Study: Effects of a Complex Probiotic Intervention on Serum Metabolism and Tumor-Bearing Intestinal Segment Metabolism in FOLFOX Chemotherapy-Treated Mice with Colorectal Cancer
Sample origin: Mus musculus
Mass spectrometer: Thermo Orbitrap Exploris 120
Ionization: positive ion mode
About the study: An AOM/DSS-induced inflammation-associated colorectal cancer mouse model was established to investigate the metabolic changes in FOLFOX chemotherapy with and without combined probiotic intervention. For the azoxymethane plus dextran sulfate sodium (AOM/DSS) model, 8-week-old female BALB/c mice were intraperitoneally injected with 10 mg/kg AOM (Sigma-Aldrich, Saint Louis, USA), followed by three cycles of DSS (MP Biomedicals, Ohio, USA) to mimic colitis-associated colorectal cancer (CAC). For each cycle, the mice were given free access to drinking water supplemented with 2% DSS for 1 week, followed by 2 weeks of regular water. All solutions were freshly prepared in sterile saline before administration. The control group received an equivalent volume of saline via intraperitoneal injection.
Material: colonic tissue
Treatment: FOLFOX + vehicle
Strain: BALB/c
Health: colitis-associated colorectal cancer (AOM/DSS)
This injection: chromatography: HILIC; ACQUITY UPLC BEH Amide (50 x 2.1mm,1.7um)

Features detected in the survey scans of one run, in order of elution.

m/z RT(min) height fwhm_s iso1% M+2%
222.001 4.74 2.3e5 44 - -
293.098 4.75 8.4e5 19 12 -
484.277 4.75 5.0e5 3 24 -
316.690 4.75 4.5e5 3 29 -
262.907 4.75 4.2e5 44 - -
141.066 4.75 8.5e4 80 - -
294.855 4.76 1.0e5 44 - -
278.669 4.77 9.6e4 12 - -
407.250 4.77 7.9e4 4 - -
235.092 4.78 1.2e6 41 9 -
278.881 4.78 3.6e5 44 - -
398.841 4.78 8.3e4 39 - -
300.683 4.78 8.2e4 4 - -
346.009 4.80 2.9e5 9 12 -
99.055 4.80 1.7e5 80 - -
139.050 4.81 2.2e5 36 - -
240.925 4.81 1.1e5 33 - -
152.070 4.82 4.7e5 80 - -
328.695 4.82 2.7e5 5 35 -
166.086 4.82 2.5e5 82 - -
159.113 4.82 1.1e5 89 - -
295.078 4.82 9.2e4 14 - -
151.061 4.83 3.8e5 78 - -
364.873 4.83 2.6e5 4 45 -
546.806 4.83 2.6e5 4 60 -
106.086 4.84 3.0e5 80 - -
115.086 4.84 1.8e5 35 - -
130.097 4.84 9.9e4 30 - -
157.097 4.84 8.1e4 77 - -
156.083 4.84 7.9e4 31 - -
133.097 4.85 6.1e5 19 - -
205.154 4.85 1.6e5 18 - -
117.074 4.85 9.1e4 37 - -
156.085 4.85 8.6e4 28 - -
103.123 4.85 8.4e4 51 - -
456.594 4.85 8.1e4 30 - -
164.091 4.85 8.0e4 72 - -
197.101 4.87 2.7e5 16 - -
158.092 4.88 9.9e5 19 7 -
189.134 4.88 8.4e5 23 - -
176.116 4.88 6.3e5 20 - -
301.152 4.88 2.6e5 3 - -
364.203 4.88 1.7e5 3 - -
157.108 4.88 1.1e5 19 - -
666.667 4.88 8.6e4 10 - -
175.108 4.89 3.4e5 25 - -
84.081 4.89 3.0e5 27 - -
325.160 4.89 2.6e5 9 - -
252.163 4.89 1.8e5 6 28 -
130.086 4.90 7.4e5 20 - -
169.094 4.90 2.0e5 9 - -
387.031 4.90 8.7e4 13 - -
185.115 4.91 1.2e5 10 - -
162.076 4.91 1.2e5 37 - -
144.065 4.91 8.3e4 35 - -
149.023 4.94 1.9e5 79 - -
305.186 4.95 2.1e5 36 - -
156.070 4.95 8.0e4 23 - -
92.070 4.96 1.4e5 38 - -
161.128 4.97 9.2e5 4 8 -
144.102 4.97 1.1e5 5 - -
244.190 4.98 2.0e5 36 - -
279.159 4.98 1.3e5 43 - -
233.642 4.98 1.2e5 6 - -
273.653 5.00 7.3e5 4 24 -
200.023 5.03 1.1e5 32 - -
298.187 5.04 1.4e5 23 - -
179.128 5.05 1.4e5 5 - -
323.205 5.05 1.4e5 4 - -
175.143 5.07 1.2e6 9 9 -
226.180 5.07 3.3e5 76 - -
208.155 5.07 3.1e5 13 - -
146.081 5.07 1.7e5 42 - -
177.087 5.07 1.3e5 31 - -
186.123 5.07 9.6e4 55 - -
385.244 5.07 9.2e4 9 - -
243.158 5.08 9.0e4 4 - -
322.874 5.09 8.1e4 36 - -
475.268 5.09 7.9e4 31 - -
259.176 5.10 1.2e5 4 - -
305.520 5.10 1.1e5 33 - -
316.198 5.10 1.1e5 4 - -
369.249 5.11 1.1e6 6 20 -
131.081 5.11 1.4e5 40 - -
185.128 5.11 1.2e5 13 - -
230.175 5.11 1.0e5 73 - -
300.891 5.13 2.8e5 35 - -
288.253 5.14 2.9e5 47 - -
212.164 5.14 1.8e5 76 - -
86.060 5.14 1.0e5 42 - -
101.071 5.14 9.3e4 39 - -
155.081 5.14 9.2e4 80 - -
251.166 5.14 9.1e4 9 - -
266.173 5.14 8.3e4 34 - -
276.196 5.15 4.5e5 47 20 -
151.625 5.15 2.8e5 7 21 -
214.180 5.15 1.1e5 50 - -
338.847 5.15 9.6e4 22 - -
228.196 5.16 4.7e5 41 16 -
74.060 5.16 4.2e5 41 - -
126.055 5.16 2.4e5 51 - -
104.070 5.17 5.2e5 41 - -
123.055 5.17 2.1e5 40 - -
316.865 5.17 2.0e5 35 - -
290.269 5.17 1.7e5 54 - -
243.207 5.17 1.2e5 63 - -
109.076 5.17 1.2e5 42 - -
263.175 5.17 1.1e5 56 - -
229.191 5.17 1.0e5 72 - -
151.096 5.17 1.0e5 91 - -
122.096 5.17 9.8e4 42 - -
340.884 5.17 8.5e4 28 - -
616.177 5.19 1.4e5 11 39 -
250.178 5.19 9.7e4 30 - -
153.138 5.19 8.9e4 26 - -
207.149 5.19 8.7e4 47 - -
125.107 5.20 2.6e5 39 - -
174.896 5.20 1.1e5 45 - -
167.118 5.20 9.3e4 88 - -
142.948 5.21 6.9e5 40 - -
134.096 5.21 8.6e4 17 - -
211.180 5.21 8.3e4 35 - -
158.922 5.22 4.2e5 40 - -
220.925 5.22 3.9e5 22 - -
111.091 5.22 3.3e5 44 - -
219.174 5.22 2.0e5 11 - -
191.154 5.22 1.7e5 17 - -
202.180 5.22 1.3e5 45 - -
230.248 5.22 1.0e5 12 - -
144.982 5.24 1.1e6 57 - -
120.081 5.24 4.3e5 21 - -
89.107 5.24 3.9e5 43 - -
164.930 5.24 3.1e5 44 - -
180.904 5.24 2.8e5 32 - -
236.899 5.24 2.3e5 18 - -
123.091 5.24 1.2e5 39 - -
137.107 5.25 2.6e5 33 - -
165.138 5.25 2.5e5 21 10 -
196.878 5.25 1.1e5 21 - -
159.168 5.26 2.6e5 38 - -
106.065 5.26 1.4e5 32 - -
262.896 5.26 9.2e4 17 - -
72.081 5.27 5.4e5 52 5 -
146.980 5.27 5.2e5 55 - -
177.138 5.27 2.3e5 21 12 -
151.123 5.27 1.8e5 24 - -
246.922 5.29 1.4e5 16 - -
233.915 5.29 9.3e4 27 - -
243.899 5.30 9.8e4 18 - -
163.123 5.31 1.1e5 26 - -
276.207 5.33 1.1e5 16 - -
146.165 5.34 3.7e5 21 8 -
235.913 5.34 8.7e4 25 - -
304.899 5.38 9.1e4 26 - -
128.953 5.39 1.1e5 30 - -
205.170 5.39 1.0e5 21 - -
322.910 5.42 1.7e5 27 20 -
130.159 5.43 9.2e5 14 8 -
320.873 5.45 8.1e4 27 - -
260.212 5.46 1.8e5 18 17 -
246.196 5.47 1.5e5 25 17 -
183.149 5.47 1.1e5 28 - -
338.884 5.51 1.7e5 30 - -
398.851 5.53 7.8e4 34 - -
